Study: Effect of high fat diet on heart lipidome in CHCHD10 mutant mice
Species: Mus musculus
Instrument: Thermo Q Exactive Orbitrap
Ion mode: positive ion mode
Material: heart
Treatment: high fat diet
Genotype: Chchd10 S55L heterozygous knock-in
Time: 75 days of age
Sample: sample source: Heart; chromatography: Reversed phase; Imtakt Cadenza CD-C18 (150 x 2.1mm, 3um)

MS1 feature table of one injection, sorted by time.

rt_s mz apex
399 424.362 5.8e5
399 735.396 5.2e5
399 636.422 2.4e5
399 635.451 2.1e5
400 695.356 7.8e5
400 719.421 4.2e5
400 768.371 2.3e5
401 724.408 4.8e6
401 681.341 2.4e6
401 700.312 2.0e6
401 526.313 1.8e6
401 696.378 1.6e6
401 710.392 1.4e6
401 597.332 8.4e5
401 680.345 5.4e5
401 548.294 4.7e5
401 792.409 4.5e5
401 581.240 4.1e5
401 678.330 3.2e5
401 619.313 2.5e5
401 496.419 2.3e5
401 416.372 2.0e5
402 352.320 2.9e6
402 374.302 7.2e5
402 335.293 5.7e5
402 658.508 4.7e5
402 393.297 3.1e5
402 397.378 3.0e5
402 744.262 2.4e5
402 878.580 1.9e5
404 425.265 3.3e5
404 390.275 2.1e5
405 482.359 3.5e6
405 358.367 3.1e6
405 506.359 9.5e5
405 693.493 2.1e5
405 441.239 2.1e5
405 664.973 2.0e5
405 509.303 1.9e5
406 510.354 4.8e6
406 623.347 1.2e6
406 614.482 5.8e5
406 532.336 3.6e5
406 504.340 2.1e5
407 452.372 3.3e6
407 645.329 3.5e5
407 380.336 3.4e5
407 363.310 2.7e5
407 324.289 2.7e5
407 504.403 1.9e5
412 536.370 2.0e5
413 508.375 1.3e6
413 482.261 5.3e5
413 570.456 4.7e5
413 430.389 2.8e5
415 460.279 1.2e6
415 650.438 8.6e5
416 369.383 1.9e5
417 336.310 2.2e5
418 370.367 3.0e5
419 649.363 3.4e5
419 478.388 2.4e5
419 314.341 2.4e5
421 526.430 5.9e5
423 464.313 2.3e6
423 486.295 6.2e5
423 468.308 2.6e5
423 508.277 2.4e5
426 420.331 5.8e5
426 280.263 2.5e5
426 722.514 2.1e5
428 390.312 2.4e5
429 546.352 1.3e6
429 482.404 5.7e5
429 638.401 2.7e5
429 562.326 2.4e5
430 716.551 1.9e5
432 511.317 4.5e5
433 489.335 2.0e5
434 270.315 5.1e5
437 751.534 2.4e5
437 672.525 2.3e5
437 916.655 2.2e5
438 472.399 2.4e6
439 480.404 2.0e6
439 326.377 3.3e5
439 587.348 1.9e5
442 806.568 3.1e5
442 760.583 2.0e5
443 872.629 6.9e5
443 407.255 2.1e5
444 498.414 1.2e6
444 608.391 4.4e5
444 537.333 2.8e5
444 354.336 2.5e5
444 824.599 2.0e5
444 389.345 1.9e5
444 452.393 1.9e5
445 622.407 1.0e6
445 554.175 8.9e5
445 371.100 5.8e5
445 628.498 4.6e5
445 355.069 2.8e5
446 632.333 7.1e5
446 780.555 4.7e5
447 506.358 1.8e6
447 1085.688 1.7e6
447 808.032 1.5e6
447 608.323 1.0e6
447 388.341 7.8e5
447 604.309 6.1e5
447 687.278 4.8e5
447 504.306 2.4e5
449 543.342 1.1e6
449 1154.691 9.4e5
449 682.327 4.7e5
449 691.274 3.1e5
450 614.339 2.0e6
450 482.324 1.3e6
450 647.302 5.3e5
450 427.389 3.9e5
451 631.329 1.6e6
451 828.602 1.3e6
451 374.362 1.1e6
451 679.475 9.0e5
451 637.338 4.9e5
451 623.286 4.1e5
451 582.422 4.1e5
451 341.304 3.8e5
451 705.325 3.6e5
451 550.827 3.5e5
451 394.352 3.4e5
451 630.306 3.2e5
451 626.296 3.2e5
452 550.385 2.0e6
452 487.278 3.5e5
452 487.350 2.1e5
453 666.309 8.3e5
453 623.348 4.1e5
454 584.472 3.6e5
454 809.576 3.2e5
454 625.312 2.1e5
456 649.363 4.6e5
457 784.576 2.7e6
457 714.534 3.5e5
459 300.289 3.5e5
460 694.463 3.9e5
463 540.446 4.1e5
464 650.438 2.4e5
465 314.341 4.9e6
465 740.550 4.4e6
465 354.336 8.7e5
465 670.510 3.8e5
466 985.620 1.4e6
466 562.326 1.2e6
466 520.280 1.2e6
466 464.312 1.0e6
466 1007.602 8.5e5
466 542.261 4.4e5
466 588.257 3.4e5
466 646.245 2.8e5
466 839.099 2.4e5
466 656.244 1.9e5
468 526.287 2.6e6
468 963.638 2.0e6
468 341.304 8.2e5
468 336.325 5.3e5
468 1029.584 3.5e5
468 566.275 3.1e5
468 1001.587 2.7e5
468 1023.570 2.4e5
468 624.264 2.2e5
469 376.318 4.4e5
469 611.265 4.1e5
469 594.274 3.7e5
469 399.393 2.6e5
470 566.381 5.4e5
471 838.597 2.6e5
472 326.305 5.0e5
472 340.393 2.6e5
474 496.420 3.8e5
474 626.482 3.4e5
475 342.372 1.9e5
476 373.211 2.4e5
477 664.453 1.8e5
477 538.386 1.8e5
478 954.671 2.0e5
482 625.364 8.6e5
482 654.331 2.4e5
483 508.376 5.5e5
483 647.346 2.5e5
485 651.380 7.3e5
485 454.388 5.2e5
485 452.394 2.8e5
485 582.457 2.0e5
486 673.361 2.1e5
487 910.645 3.3e5
493 684.525 2.3e5
496 538.386 1.1e6
496 678.469 1.0e6
496 538.430 1.8e5
497 510.391 9.0e5
497 866.618 4.0e5
498 282.279 7.7e5
498 408.368 2.3e5
499 431.383 2.3e6
499 408.308 1.6e6
499 424.281 1.0e6
499 430.363 4.0e5
499 270.242 2.8e5
499 444.330 2.6e5
499 362.302 2.1e5
499 271.226 1.9e5
499 598.488 1.9e5
499 445.399 1.8e5
502 885.366 4.9e6
502 902.393 4.1e6
502 930.424 2.9e6
502 907.348 1.9e6
502 923.322 7.2e5
502 929.404 3.6e5
502 760.583 2.5e5
502 411.181 2.4e5
502 806.568 2.3e5
502 944.440 2.2e5
502 418.215 2.0e5
502 563.348 1.8e5
503 986.486 1.1e6
503 972.471 5.9e5
503 640.498 2.6e5
506 564.446 4.7e6
507 386.325 2.5e6
507 822.593 3.4e5
508 456.404 4.6e6
508 482.420 4.0e6
508 448.296 5.1e5
508 757.647 4.9e5
508 402.299 2.8e5
508 516.284 2.0e5
508 773.621 1.9e5
509 466.329 4.3e6
509 488.310 1.1e6
509 510.293 4.4e5
510 554.462 1.9e5
515 596.473 1.9e5
517 520.421 2.7e6
518 778.567 1.9e5
522 326.378 1.5e6
524 431.384 1.6e6
524 312.362 1.1e6
524 424.282 5.6e5
524 362.302 2.1e5
524 444.379 2.0e5
525 408.308 1.3e6
525 628.194 5.3e5
525 430.363 4.1e5
525 270.242 2.6e5
525 394.216 2.4e5
525 271.226 1.9e5
527 760.584 1.1e6
527 834.600 1.0e6
527 810.599 1.0e6
527 786.600 6.8e5
527 788.614 5.4e5
527 782.568 4.2e5
527 758.568 3.9e5
527 806.568 3.1e5
527 808.582 3.0e5
527 508.436 2.4e5
527 734.568 2.3e5
527 784.583 2.3e5
527 523.360 2.1e5
528 792.553 1.9e5
528 968.226 1.9e5
529 459.367 3.4e5
529 539.349 3.3e5
529 517.367 2.6e5
529 387.303 2.0e5
529 309.278 2.0e5
530 476.394 9.6e5
532 481.350 2.5e5
537 565.365 5.7e5
537 543.383 3.5e5
538 413.319 1.9e5
545 432.368 3.2e5
545 309.279 2.8e5
549 552.402 1.0e6
552 742.567 2.8e5
552 925.520 2.6e5
558 511.283 2.7e5
558 552.309 2.5e5
563 698.541 3.9e5
570 569.435 4.5e5
570 604.472 2.0e5
570 625.402 1.9e5
572 368.425 1.0e6
572 328.321 8.4e5
574 806.568 2.7e5
575 342.373 5.5e5
577 654.515 4.6e5
588 653.396 2.0e5
589 925.520 1.9e5
590 610.489 3.8e5
604 284.295 2.4e5
605 566.462 2.9e5
609 310.310 1.1e6
613 538.423 2.2e5
617 510.451 4.3e5
620 702.213 3.6e5
622 484.436 8.9e5
622 774.564 4.1e5
623 800.579 2.9e5
623 822.563 2.3e5
623 522.436 2.2e5
624 818.589 1.9e5
629 494.360 2.6e5
633 336.326 8.4e5
636 798.563 2.1e5
639 884.542 2.6e5
639 284.294 2.0e5
640 354.409 4.6e6
640 413.266 5.2e5
641 340.393 3.3e6
641 391.284 9.2e5
643 774.563 2.1e5
643 436.341 2.1e5
649 326.378 2.2e5
649 382.440 2.0e5
651 567.380 3.6e5
652 545.398 2.2e5
654 593.395 2.1e5
657 393.297 8.7e5
657 416.373 3.5e5
659 408.279 3.2e5
674 580.433 4.7e5
676 473.317 1.4e6
676 574.438 5.1e5
677 518.375 2.7e5
677 560.422 2.5e5
687 836.543 4.1e5
689 841.498 2.5e5
690 925.519 4.4e5
690 947.501 2.4e5
716 370.404 1.2e6
718 856.511 9.0e5
718 878.493 2.7e5
731 776.231 2.8e5
738 788.542 6.8e5
738 337.273 6.1e5
738 793.497 5.6e5
738 771.515 3.1e5
740 815.479 3.1e5
746 802.594 5.6e5
747 303.304 3.8e5
747 282.278 2.6e5
748 321.314 2.2e6
749 360.323 9.4e5
749 422.293 2.2e5
749 649.659 1.8e5
750 312.325 3.1e5
750 547.519 2.6e5
752 441.297 2.8e5
753 832.510 1.7e6
754 854.492 5.3e5
754 512.467 4.5e5
754 876.474 2.8e5
759 612.162 2.9e5
760 828.552 1.4e6
763 826.594 5.1e5
763 419.315 3.4e5
763 800.578 2.5e5
764 900.558 2.3e5
768 552.196 2.7e5
773 802.594 3.5e5
779 808.511 3.8e5
779 612.162 3.2e5
779 728.521 2.9e5
784 878.568 3.7e6
784 838.558 4.0e5
784 900.551 2.8e5
785 869.371 9.1e5
785 891.353 6.3e5
785 970.492 5.2e5
785 914.430 5.1e5
785 907.327 3.4e5
785 886.398 3.2e5
785 843.513 3.1e5
785 956.476 2.3e5
789 702.506 3.2e5
794 312.325 1.2e6
794 1169.714 2.6e5
795 754.537 6.5e5
796 804.552 3.0e6
796 826.534 2.1e5
798 1153.719 7.3e5
798 1175.701 4.2e5
800 717.553 4.0e5
803 786.505 5.9e5
811 826.594 1.8e5
812 778.537 4.9e6
